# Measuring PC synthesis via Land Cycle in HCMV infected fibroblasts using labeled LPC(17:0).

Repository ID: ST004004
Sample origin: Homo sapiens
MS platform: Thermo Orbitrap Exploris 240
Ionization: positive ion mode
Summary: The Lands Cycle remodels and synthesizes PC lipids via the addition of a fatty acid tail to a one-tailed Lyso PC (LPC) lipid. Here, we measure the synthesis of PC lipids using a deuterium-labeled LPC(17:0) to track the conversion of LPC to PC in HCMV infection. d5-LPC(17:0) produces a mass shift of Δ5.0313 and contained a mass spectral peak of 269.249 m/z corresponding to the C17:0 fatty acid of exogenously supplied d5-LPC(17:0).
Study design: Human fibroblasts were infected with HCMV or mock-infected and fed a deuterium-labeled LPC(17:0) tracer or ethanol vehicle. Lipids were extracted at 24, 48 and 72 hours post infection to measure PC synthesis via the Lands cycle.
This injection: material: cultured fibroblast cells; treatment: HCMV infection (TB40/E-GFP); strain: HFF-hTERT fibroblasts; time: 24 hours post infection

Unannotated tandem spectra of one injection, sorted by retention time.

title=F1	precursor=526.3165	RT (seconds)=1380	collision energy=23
88.9779 ... 1000
62.6231 ... 956
73.2410 ... 946
271.6706 ... 872
164.3258 ... 857
347.1233 ... 807
66.0721 ... 805
//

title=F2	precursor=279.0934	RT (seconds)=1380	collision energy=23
279.0933 ... 1000
148.9374 ... 51
183.9913 ... 50
55.9972 ... 43
//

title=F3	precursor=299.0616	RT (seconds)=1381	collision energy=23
225.1277 ... 1000
202.0894 ... 996
228.9611 ... 824
228.9728 ... 660
151.9655 ... 612
299.0623 ... 579
221.0918 ... 488
251.0777 ... 453
//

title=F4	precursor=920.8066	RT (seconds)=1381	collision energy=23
744.9796 ... 1000
436.5125 ... 932
285.9464 ... 917
852.2232 ... 915
225.8809 ... 892
259.2319 ... 871
202.1514 ... 844
//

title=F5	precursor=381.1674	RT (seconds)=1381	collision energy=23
381.1671 ... 1000
153.2364 ... 50
150.8209 ... 48
132.4924 ... 45
50.0664 ... 43
//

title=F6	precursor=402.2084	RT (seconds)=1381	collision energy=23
60.6043 ... 1000
78.1933 ... 972
268.5759 ... 906
132.5421 ... 868
//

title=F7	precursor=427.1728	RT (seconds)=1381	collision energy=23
427.1727 ... 1000
202.0894 ... 286
389.3944 ... 164
232.7841 ... 162
108.0757 ... 152
//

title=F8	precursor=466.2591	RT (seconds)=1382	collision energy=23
228.9597 ... 1000
228.9735 ... 731
105.0289 ... 566
391.0099 ... 553
203.8705 ... 545
352.3844 ... 519
121.9000 ... 508
65.8865 ... 479
76.9884 ... 474
//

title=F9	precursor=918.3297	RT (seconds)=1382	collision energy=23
228.9679 ... 1000
415.5016 ... 970
807.7411 ... 916
701.7489 ... 891
153.9041 ... 888
514.7675 ... 863
//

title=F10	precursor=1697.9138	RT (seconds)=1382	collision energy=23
338.1373 ... 1000
187.1509 ... 992
249.1317 ... 959
972.6288 ... 946
701.5678 ... 939
1010.9473 ... 929
211.3380 ... 902
486.9246 ... 881
539.5739 ... 870
481.5103 ... 815
//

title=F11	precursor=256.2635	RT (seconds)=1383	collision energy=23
256.2632 ... 1000
256.1840 ... 13
//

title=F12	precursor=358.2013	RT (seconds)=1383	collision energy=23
202.0894 ... 1000
358.2011 ... 799
53.0370 ... 604
141.1359 ... 571
163.9864 ... 537
//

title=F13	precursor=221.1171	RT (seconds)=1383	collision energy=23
221.1172 ... 1000
90.9768 ... 148
84.1104 ... 64
184.8629 ... 64
62.0033 ... 56
//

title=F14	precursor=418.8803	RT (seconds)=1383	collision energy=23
202.0894 ... 1000
301.2983 ... 696
228.9638 ... 676
305.2607 ... 657
52.9981 ... 602
75.9296 ... 558
//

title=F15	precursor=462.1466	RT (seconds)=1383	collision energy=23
228.9677 ... 1000
168.0882 ... 945
75.8822 ... 878
375.3511 ... 808
//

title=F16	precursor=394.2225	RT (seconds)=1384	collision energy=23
202.0895 ... 1000
228.9681 ... 815
341.7277 ... 462
73.9107 ... 458
//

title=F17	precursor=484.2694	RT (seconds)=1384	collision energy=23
484.2746 ... 1000
56.0544 ... 339
225.1967 ... 335
243.2956 ... 326
137.1706 ... 312
165.0149 ... 298
//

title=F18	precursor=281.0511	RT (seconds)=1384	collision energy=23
281.0509 ... 1000
228.9708 ... 378
227.0816 ... 334
116.1074 ... 321
50.9435 ... 314
//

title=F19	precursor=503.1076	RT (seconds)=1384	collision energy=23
299.0616 ... 1000
415.0370 ... 833
202.0894 ... 628
281.0516 ... 459
359.0297 ... 412
98.1336 ... 388
132.8456 ... 364
167.0562 ... 341
194.8360 ... 330
71.9586 ... 322
88.9783 ... 312
275.8554 ... 309
74.9306 ... 307
175.8083 ... 301
//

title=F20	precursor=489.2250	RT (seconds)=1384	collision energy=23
489.2243 ... 1000
228.9712 ... 68
234.8120 ... 56
355.8868 ... 52
423.7917 ... 50
468.1391 ... 46
249.0066 ... 45
//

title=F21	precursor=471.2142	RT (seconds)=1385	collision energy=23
471.2137 ... 1000
202.0893 ... 344
383.0344 ... 183
64.9020 ... 180
117.0833 ... 180
270.8731 ... 178
53.0586 ... 171
93.0943 ... 158
//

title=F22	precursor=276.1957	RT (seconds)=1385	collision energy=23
228.9618 ... 1000
248.0913 ... 781
265.2676 ... 736
134.0525 ... 699
119.1165 ... 697
103.0258 ... 688
//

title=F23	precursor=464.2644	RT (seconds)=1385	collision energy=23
60.0575 ... 1000
390.0137 ... 973
53.1132 ... 926
95.2919 ... 890
53.1060 ... 879
66.3616 ... 878
73.9898 ... 869
85.7425 ... 818
//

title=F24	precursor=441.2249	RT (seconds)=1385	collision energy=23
441.2245 ... 1000
372.0240 ... 34
187.1221 ... 31
142.0371 ... 31
//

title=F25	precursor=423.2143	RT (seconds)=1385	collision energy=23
423.2139 ... 1000
202.0894 ... 122
167.0345 ... 66
69.9520 ... 50
//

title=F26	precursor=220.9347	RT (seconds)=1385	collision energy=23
90.9768 ... 1000
91.8975 ... 253
159.9422 ... 242
//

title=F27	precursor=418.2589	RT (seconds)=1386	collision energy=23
228.9657 ... 1000
133.0222 ... 537
289.9022 ... 530
88.9258 ... 487
//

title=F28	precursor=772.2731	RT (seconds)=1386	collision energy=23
80.9479 ... 1000
613.2988 ... 680
611.9089 ... 673
497.0856 ... 592
366.3724 ... 576
178.9772 ... 569
139.9136 ... 552
//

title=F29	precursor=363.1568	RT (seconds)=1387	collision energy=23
363.1563 ... 1000
228.9619 ... 309
321.9991 ... 157
114.0591 ... 147
//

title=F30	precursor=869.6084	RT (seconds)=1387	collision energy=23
708.5438 ... 1000
202.0894 ... 469
869.6112 ... 426
647.8752 ... 377
138.8231 ... 264
243.2847 ... 263
428.9051 ... 255
//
